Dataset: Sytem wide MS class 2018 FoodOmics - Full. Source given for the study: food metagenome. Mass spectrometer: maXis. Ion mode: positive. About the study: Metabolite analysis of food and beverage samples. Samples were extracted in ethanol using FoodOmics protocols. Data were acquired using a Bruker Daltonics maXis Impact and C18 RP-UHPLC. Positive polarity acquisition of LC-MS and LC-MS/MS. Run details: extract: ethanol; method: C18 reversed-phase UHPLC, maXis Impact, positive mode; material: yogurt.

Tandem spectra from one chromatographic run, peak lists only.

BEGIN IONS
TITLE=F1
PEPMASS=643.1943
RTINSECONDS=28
127.0396 8
145.0489 24
152.0580 26
153.0396 7
163.0607 40
166.0718 10
169.0359 100
170.0394 9
204.0875 8
365.1065 15
END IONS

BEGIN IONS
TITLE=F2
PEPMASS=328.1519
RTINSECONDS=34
86.0979 13
98.9848 3
104.1085 26
125.0006 28
145.0862 16
166.0616 3
168.0897 3
184.0738 100
185.0778 6
196.0837 31
END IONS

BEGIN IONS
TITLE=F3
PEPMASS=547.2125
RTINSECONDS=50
132.0822 2
144.0814 3
146.0612 16
147.0625 1
159.0922 4
188.0706 100
189.0751 16
205.0972 28
206.1007 2
365.1079 8
END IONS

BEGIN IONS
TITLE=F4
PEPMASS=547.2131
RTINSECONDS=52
118.0661 4
132.0821 2
144.0799 2
146.0604 18
147.0671 2
188.0712 100
189.0741 12
205.0961 24
206.1006 4
365.1054 15
END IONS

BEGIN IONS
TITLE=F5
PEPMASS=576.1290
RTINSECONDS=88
192.0342 30
210.0444 42
228.0541 24
236.0237 61
254.0335 100
272.0445 24
327.1012 21
345.1122 23
397.0710 41
415.0817 70
END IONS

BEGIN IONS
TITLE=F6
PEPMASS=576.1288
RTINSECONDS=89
192.0330 30
210.0434 35
218.0131 21
228.0551 29
236.0223 61
254.0329 100
272.0431 21
327.1030 27
397.0722 41
415.0808 82
END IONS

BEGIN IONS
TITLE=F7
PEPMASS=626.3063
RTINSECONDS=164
369.1441 4
384.2724 13
385.2715 4
478.9923 5
512.3292 5
541.0068 7
559.0220 3
622.0326 7
623.0317 100
624.0333 28
END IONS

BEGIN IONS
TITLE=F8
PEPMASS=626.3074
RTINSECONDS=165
241.0825 10
367.2440 12
384.2715 44
385.2748 10
483.1826 7
512.3287 10
541.0073 13
622.0297 9
623.0323 100
624.0340 33
END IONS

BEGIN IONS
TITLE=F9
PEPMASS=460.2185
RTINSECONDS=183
123.1169 25
145.0500 16
159.0304 10
202.1072 53
203.0555 26
203.1097 6
260.1122 100
261.1167 12
286.1299 5
460.2190 27
END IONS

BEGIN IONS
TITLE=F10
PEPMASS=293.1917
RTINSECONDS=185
81.0723 14
99.0462 13
102.0913 47
103.0942 6
123.1171 19
145.0500 63
146.0526 6
193.1393 9
202.1075 100
228.1218 6
END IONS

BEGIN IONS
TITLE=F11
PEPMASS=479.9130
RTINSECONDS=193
86.0980 53
110.0721 88
129.1028 100
184.1092 39
199.1815 28
209.0921 58
226.1197 39
251.1506 29
342.1298 32
398.2052 32
END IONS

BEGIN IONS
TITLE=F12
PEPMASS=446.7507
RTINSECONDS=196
70.0675 21
126.0547 17
181.1156 79
195.1124 69
213.1241 23
244.1403 18
292.1684 42
361.2246 18
389.2191 100
390.2196 26
END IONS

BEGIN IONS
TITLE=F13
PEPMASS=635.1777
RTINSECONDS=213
156.0747 24
198.0174 7
311.0771 56
312.0801 8
318.0599 13
353.0870 75
354.0863 11
473.1266 100
474.1297 21
635.1783 32
END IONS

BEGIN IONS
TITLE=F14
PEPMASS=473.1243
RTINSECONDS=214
108.0424 39
156.0082 35
156.0742 100
216.1192 45
260.1070 22
286.0861 33
311.0746 69
318.0585 19
353.0844 34
473.1248 60
END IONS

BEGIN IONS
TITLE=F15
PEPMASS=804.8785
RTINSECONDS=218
155.0820 5
244.1299 11
302.1351 100
303.1382 16
365.1136 6
401.2034 6
END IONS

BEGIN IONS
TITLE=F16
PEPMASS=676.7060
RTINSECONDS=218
84.0828 9
129.1044 17
147.0771 13
183.1487 9
226.1201 17
244.1300 100
245.1318 10
354.2154 11
425.2520 9
643.3810 9
END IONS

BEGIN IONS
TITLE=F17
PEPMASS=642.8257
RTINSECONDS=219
70.0673 6
127.0885 5
155.0817 24
205.0833 8
241.1303 6
302.1351 100
303.1382 17
528.2796 9
629.3286 6
640.3023 6
END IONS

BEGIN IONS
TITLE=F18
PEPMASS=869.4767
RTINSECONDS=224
226.1204 51
355.1628 100
454.2308 80
525.2695 33
567.3163 27
624.3383 52
699.3688 73
700.3746 35
737.4224 34
869.4725 55
END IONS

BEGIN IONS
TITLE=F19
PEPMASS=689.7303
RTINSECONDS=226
129.1037 15
147.0778 28
173.1286 33
201.1238 17
226.1204 15
227.1037 12
244.1301 100
245.1326 15
354.2167 12
425.2511 13
END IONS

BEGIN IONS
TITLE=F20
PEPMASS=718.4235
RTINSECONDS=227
147.0765 22
169.1364 34
197.1294 24
226.1198 18
244.1313 100
354.2170 18
504.2498 21
514.2825 14
524.3234 24
612.3456 20
END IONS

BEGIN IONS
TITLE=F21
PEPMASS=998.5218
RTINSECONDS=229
226.1206 25
355.1646 64
454.2341 49
525.2719 30
567.3173 22
624.3377 57
737.4233 34
828.4158 61
829.4172 29
998.5221 100
END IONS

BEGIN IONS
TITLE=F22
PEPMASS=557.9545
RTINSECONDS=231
120.0828 59
129.1050 42
186.1263 33
199.1102 35
217.1355 100
227.1042 73
245.1301 46
249.1272 37
326.1752 37
521.2719 31
END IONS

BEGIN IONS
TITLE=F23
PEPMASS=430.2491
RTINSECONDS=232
102.0938 7
115.0409 14
123.1180 18
129.1043 7
136.0778 6
159.0667 36
216.1252 100
217.1301 11
242.1419 6
430.2479 8
END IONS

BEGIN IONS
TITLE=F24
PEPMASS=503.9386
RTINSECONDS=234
120.0825 100
129.1043 67
186.1266 36
199.1118 52
216.1247 30
217.1361 84
227.1055 87
245.1325 40
249.1258 36
297.1483 34
END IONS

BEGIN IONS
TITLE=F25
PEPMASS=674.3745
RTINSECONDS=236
129.1043 26
217.1357 100
218.1390 20
227.1065 44
245.1284 34
326.1747 31
467.2610 43
467.7613 27
589.3198 51
589.8207 34
END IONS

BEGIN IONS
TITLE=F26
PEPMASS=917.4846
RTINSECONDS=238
226.1188 21
355.1615 51
454.2300 38
585.3273 100
586.3278 34
633.2882 16
863.4515 22
864.4576 16
899.4730 15
917.4861 16
END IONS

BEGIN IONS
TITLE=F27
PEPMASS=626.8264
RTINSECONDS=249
120.0821 46
204.1346 67
216.1235 100
217.1330 84
221.1284 54
227.1029 90
249.1215 48
269.1496 67
326.1702 60
351.2046 61
END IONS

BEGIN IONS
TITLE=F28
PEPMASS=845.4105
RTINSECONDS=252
183.1493 100
184.1524 12
188.0708 15
205.0966 15
211.1444 60
268.1649 11
318.1809 16
415.2336 58
416.2362 21
845.4086 80
END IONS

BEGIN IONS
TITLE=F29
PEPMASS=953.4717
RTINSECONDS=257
86.0980 53
284.1230 100
354.1666 68
397.2092 61
428.2144 70
467.2510 69
675.7810 71
824.4531 63
922.4282 94
953.4727 92
END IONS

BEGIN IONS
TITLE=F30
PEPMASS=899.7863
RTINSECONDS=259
120.0813 8
216.0972 7
226.1191 11
323.1696 11
331.1608 31
332.1634 9
395.2294 8
428.2130 100
429.2157 29
526.2667 9
END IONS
